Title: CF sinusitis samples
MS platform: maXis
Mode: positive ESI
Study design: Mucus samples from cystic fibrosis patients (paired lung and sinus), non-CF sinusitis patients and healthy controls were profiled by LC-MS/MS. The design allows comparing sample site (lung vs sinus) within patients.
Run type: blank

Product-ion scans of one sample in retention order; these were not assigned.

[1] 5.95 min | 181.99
strong (>30%): 97.96 98.99 104.01 107.09 116.93 124.97 130.97 134.95 140.96 145.95 152.95 159.97 164.00 176.98
medium (5-30%): 99.04 102.20 104.96 106.97 122.95 142.99 146.35 152.41 156.98 169.89
weak (<5%): 71.33

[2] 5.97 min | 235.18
strong (>30%): 88.95 115.01 131.04 134.96 146.91 148.93 152.95 158.44 164.92 167.92 167.95 174.43 176.94 176.99 182.92 183.08 183.89 185.91 192.96 200.93 200.95 201.95 203.95 216.93 228.94 234.94
medium (5-30%): 133.93 134.94

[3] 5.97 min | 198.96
strong (>30%): 122.95 138.95 140.96 150.96 156.97 158.97 174.98 176.98
medium (5-30%): 106.99 114.10 116.93 120.95 122.03 123.95 134.94 135.94 139.95 141.96 153.45 157.97 159.97 162.36 168.96 170.97 175.98 188.97 192.98 194.99

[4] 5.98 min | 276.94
strong (>30%): 120.04 134.94 152.95 153.96 160.99 169.98 170.96 178.97 194.94 198.93 200.93 202.45 202.94 212.92 212.95 214.94 216.95 219.92 220.91 221.93 230.94 231.15 231.94 234.95 236.95 238.95 253.96 275.15

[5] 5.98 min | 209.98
strong (>30%): 97.00 97.99 106.96 116.93 117.95 120.95 122.95 124.95 124.97 127.94 140.96 140.98 142.98 143.49 151.92 158.97 171.98 173.47 174.98 176.98 194.91 194.97 196.95
medium (5-30%): 101.95 138.97 150.91 169.93 200.96

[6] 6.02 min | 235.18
strong (>30%): 97.99 133.02 140.92 146.92 164.92 168.93 180.91 184.44 184.97 186.94 198.93 200.95 213.93 218.95 234.95
medium (5-30%): 95.08 152.96 173.93 178.60 178.90 182.94 189.09 202.02 211.94 232.93
weak (<5%): 112.65

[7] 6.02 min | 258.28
strong (>30%): 132.93 140.92 150.91 152.93 158.97 173.94 174.91 176.99 178.92 186.01 192.45 194.91 198.92 200.93 200.95 201.92 202.93 209.95 212.93 214.92 216.93 216.95 217.93 218.94 234.94 236.95 241.44 252.95

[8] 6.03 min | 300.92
strong (>30%): 174.95 188.91 194.91 205.88 208.90 208.94 212.92 213.88 223.45 226.39 231.93 233.91 234.93 240.53 241.08 246.04 254.94 258.27 262.39 264.38 265.88 266.91 267.06 268.90 273.42 282.28 282.91 283.28

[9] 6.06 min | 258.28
strong (>30%): 142.99 143.49 182.92 191.94 198.92 200.93 204.93 206.94 215.43 216.93 218.94 231.94 234.94 235.94 236.95 239.91 253.95 254.97
medium (5-30%): 183.44 184.94 191.97 194.93 200.99 201.93 211.96 212.92 250.68 252.96

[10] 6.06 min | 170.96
strong (>30%): 116.93 133.99 134.94 165.02
medium (5-30%): 88.95 105.07 122.95 152.95 156.96

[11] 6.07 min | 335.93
strong (>30%): 187.12 212.92 216.90 216.94 222.94 227.07 230.94 243.38 256.88 258.89 269.93 271.89 272.96 276.89 278.87 283.41 288.90 292.90 293.42 294.91 295.19 295.91 298.40 300.91 309.91 314.95 330.92 330.95

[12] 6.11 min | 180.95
strong (>30%): 99.94 117.08 118.95 119.96 120.93 122.95 134.95 138.97 140.96 141.07 158.97 160.91 168.97 176.98
medium (5-30%): 97.99 118.93 123.95 136.94 150.96 174.99
weak (<5%): 128.72

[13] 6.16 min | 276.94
strong (>30%): 116.93 134.94 152.95 158.91 162.93 167.93 168.72 172.94 180.95 181.96 188.97 189.09 192.48 192.94 198.94 212.92 214.93 216.94 217.94 221.94 222.98 234.06 234.96 248.94 260.92 269.92
medium (5-30%): 174.86 233.87

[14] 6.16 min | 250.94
strong (>30%): 98.00 115.96 128.99 131.00 140.91 145.96 164.92 167.92 176.90 182.93 184.96 186.95 188.94 190.95 191.94 194.91 199.93 200.95 201.95 205.94 208.94 210.95 215.94 220.95 224.96 234.94 234.96 239.42

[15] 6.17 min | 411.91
strong (>30%): 207.10 250.95 258.88 270.40 270.92 275.90 276.89 295.17 310.92 311.87 317.59 318.85 321.42 332.88 334.86 342.25 348.87 350.56 352.89 356.89 359.25 359.88 365.36 366.88 368.85 368.89 370.89 405.17

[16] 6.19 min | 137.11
strong (>30%): 107.97 115.97 118.94 119.97 120.04 121.09 124.97 133.98 135.11
medium (5-30%): 93.07 116.93 120.09 122.05 122.08 125.97 134.94 137.11

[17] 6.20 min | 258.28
strong (>30%): 198.92 200.93 217.93 218.94 234.94 236.95
medium (5-30%): 131.01 143.90 150.95 165.42 173.93 191.08 192.88 192.91 196.94 199.92 210.92 212.92 216.95 217.96 230.39 231.93 235.94 237.94 238.94 239.59 252.95 254.96

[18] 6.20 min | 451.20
strong (>30%): 136.92 166.92 209.01 281.84 284.12 303.42 312.40 318.86 323.25 334.92 346.53 349.14 351.13 352.87 354.89 369.14 370.91 372.85 377.98 386.84 387.15 388.16 395.35 397.36 405.16 406.17 419.99 423.18

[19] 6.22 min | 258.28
strong (>30%): 200.93 216.94 234.94 236.95 252.95 254.96
medium (5-30%): 97.06 101.96 114.09 116.93 118.93 133.98 134.94 146.98 161.02 165.96 166.90 166.94 192.94 194.91 197.94 203.92 205.92 217.94 230.94 231.43 240.94 253.95

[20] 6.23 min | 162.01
strong (>30%): 88.95 100.96 112.92 116.93 124.97 127.95 131.06 133.98 134.09 145.08 146.08
medium (5-30%): 120.08 122.95 135.11 138.93 152.95

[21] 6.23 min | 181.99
strong (>30%): 88.95 94.99 97.96 101.95 106.96 116.93 118.93 122.95 123.95 124.95 134.94 136.96 140.96 142.99 154.95 158.97 162.44 170.96 171.03 178.98
medium (5-30%): 100.94 118.91 133.99 137.03 141.11 152.95 164.98 168.96

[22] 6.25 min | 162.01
strong (>30%): 88.96 97.99 100.96 116.94 122.02 123.02 124.92 124.97 134.10 135.11 138.95 140.03 145.08 149.12
medium (5-30%): 134.94 137.74

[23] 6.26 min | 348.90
strong (>30%): 143.01 222.19 230.91 232.99 235.89 249.90 255.73 259.97 264.90 266.02 269.92 270.92 274.39 284.88 285.07 290.90 300.41 300.92 302.89 305.92 311.88 320.90 324.89 324.94 344.95 346.35 349.19 349.24

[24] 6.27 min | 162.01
strong (>30%): 97.96 98.96 101.95 104.01 106.07 106.96 115.97 122.95 131.06 133.98 135.11 138.93 140.96 141.96 143.49 143.94 145.07 148.09 152.95
medium (5-30%): 120.10 128.13 134.94 135.95 145.32 146.08 152.93

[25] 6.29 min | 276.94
strong (>30%): 99.98 134.94 135.94 140.96 142.95 149.00 151.03 152.95 152.98 167.91 170.41 170.96 171.03 176.90 177.53 194.90 196.45 200.93 214.02 216.94 230.93 234.96 236.95 239.42 242.93 247.92 252.93 256.43

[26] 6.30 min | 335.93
strong (>30%): 110.07 162.92 206.91 207.88 225.90 230.93 248.95 256.89 257.91 258.88 260.88 272.40 274.50 275.41 276.89 277.03 277.90 278.91 292.91 294.91 296.90 312.91 312.93 313.92 314.92 319.12 320.11 328.95

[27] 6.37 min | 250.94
strong (>30%): 121.05 129.99 140.48 158.96 160.99 174.43 175.03 175.93 184.44 185.02 185.90 191.95 193.09 196.92 200.95 201.45 202.96 204.95 206.94 212.95 216.93 217.44 227.94 230.93 234.94 236.97 239.94 251.14

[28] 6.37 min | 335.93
strong (>30%): 192.90 211.92 215.90 224.91 226.87 232.88 248.87 254.89 256.88 258.88 259.41 260.89 263.88 268.08 269.05 276.52 279.93 289.89 292.90 292.93 295.90 301.91 313.91 319.94 334.25
medium (5-30%): 252.91 265.15 312.92

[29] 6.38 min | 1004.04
strong (>30%): 107.97 251.15 348.16 729.40 760.68 784.66 786.13 801.61 843.11 873.24 875.62 904.37 921.00 944.00
medium (5-30%): 447.42 631.20 730.69 827.04 840.33 859.71 913.60 916.76 936.54 944.56 945.02 949.29 974.82 1001.24

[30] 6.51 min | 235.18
strong (>30%): 138.96 143.96 164.93 178.94 182.98 191.94 198.92 200.95 216.95 218.90 230.93 234.95
medium (5-30%): 116.93 131.95 158.97 168.97 170.96 177.91 192.88 204.49 206.93 207.00 216.94 218.94
weak (<5%): 185.49
